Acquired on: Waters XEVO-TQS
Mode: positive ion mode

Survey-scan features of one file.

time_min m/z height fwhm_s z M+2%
7.97 218.910 3.4e6 23 - -
7.97 133.591 3.0e6 7 - -
7.99 301.220 3.8e6 15 - -
7.99 193.307 3.7e6 15 - -
7.99 143.127 3.3e6 6 - -
7.99 194.204 3.2e6 17 - -
7.99 127.638 3.2e6 17 - -
7.99 177.370 2.8e6 10 - -
8.00 145.112 3.4e6 14 - -
8.00 135.063 3.2e6 10 - -
8.00 101.844 2.9e6 11 - -
8.00 87.571 2.5e6 9 - -
8.02 60.561 4.0e6 41 - -
8.02 102.036 3.8e6 21 - -
8.02 117.909 3.7e6 63 - -
8.02 150.168 3.7e6 9 - -
8.02 193.820 3.6e6 15 - -
8.02 143.191 3.2e6 20 - -
8.02 301.284 2.7e6 7 - -
8.04 159.257 3.0e6 19 - -
8.04 164.313 3.0e6 13 - -
8.04 130.134 2.6e6 7 - -
8.04 129.814 2.6e6 7 - -
8.05 198.940 3.2e6 18 - -
8.05 191.067 3.2e6 17 - -
8.05 218.654 3.1e6 9 - -
8.05 199.132 3.1e6 13 - -
8.07 282.979 3.6e6 17 - -
8.09 87.699 3.9e6 10 - -
8.09 95.380 3.4e6 20 - -
8.09 142.487 3.3e6 11 - -
8.10 142.935 3.7e6 23 - -
8.10 300.388 3.3e6 13 - -
8.10 144.728 3.1e6 14 - -
8.10 219.102 3.1e6 24 - -
8.10 144.600 3.0e6 6 - -
8.10 178.970 2.9e6 7 - -
8.10 88.147 2.8e6 9 - -
8.12 162.265 3.8e6 24 - -
8.12 218.846 3.7e6 13 - -
8.12 198.812 3.3e6 10 - -
8.12 101.908 3.3e6 16 - -
8.12 116.053 3.2e6 12 - -
8.12 123.862 3.0e6 8 - -
8.12 118.678 3.0e6 5 - -
8.12 116.117 2.7e6 12 - -
8.14 149.720 3.2e6 6 - -
8.14 198.748 3.1e6 6 - -
8.14 190.747 2.9e6 6 - -
8.14 198.556 2.7e6 9 - -
8.15 149.784 3.7e6 6 - -
8.15 121.302 3.7e6 17 - -
8.15 193.371 3.4e6 9 - -
8.15 180.378 3.3e6 16 - -
8.15 115.925 2.9e6 14 - -
8.17 110.485 3.8e6 41 - -
8.17 104.084 3.0e6 8 - -
8.17 118.870 3.0e6 7 - -
8.19 99.796 3.8e6 12 - -
8.19 101.972 3.6e6 12 - -
8.19 200.220 3.4e6 29 - -
8.19 142.551 3.3e6 13 - -
8.19 134.999 2.9e6 12 - -
8.19 150.104 2.7e6 10 - -
8.20 282.915 3.4e6 9 - -
8.20 118.998 3.1e6 7 - -
8.20 190.811 3.0e6 13 - -
8.20 99.860 2.8e6 20 - -
8.20 73.426 2.8e6 7 - -
8.20 87.891 2.6e6 9 - -
8.20 164.313 2.5e6 7 - -
8.22 191.003 3.5e6 63 - -
8.24 301.220 3.8e6 18 - -
8.24 123.990 3.6e6 14 - -
8.24 87.379 3.1e6 32 - -
8.24 177.370 2.7e6 4 - -
8.24 97.300 2.6e6 8 - -
8.25 150.040 3.8e6 15 - -
8.25 193.884 3.5e6 24 - -
8.25 149.976 3.5e6 12 - -
8.25 199.068 3.4e6 24 - -
8.25 60.497 3.4e6 32 - -
8.25 115.733 3.3e6 17 - -
8.25 199.004 3.2e6 9 - -
8.25 131.671 3.1e6 8 - -
8.27 199.516 3.5e6 19 - -
8.27 193.564 3.2e6 15 - -
8.29 128.022 4.0e6 37 - -
8.29 115.797 3.7e6 23 - -
8.29 119.062 3.5e6 17 - -
8.29 149.784 3.3e6 6 - -
8.29 123.798 3.2e6 7 - -
8.29 142.295 2.9e6 14 - -
8.30 178.778 3.8e6 11 - -
8.30 149.720 3.0e6 10 - -
8.30 103.956 2.8e6 15 - -
8.30 210.013 2.7e6 10 - -
8.30 143.832 2.5e6 6 - -
8.30 144.536 2.5e6 5 - -
8.32 117.525 3.8e6 11 - -
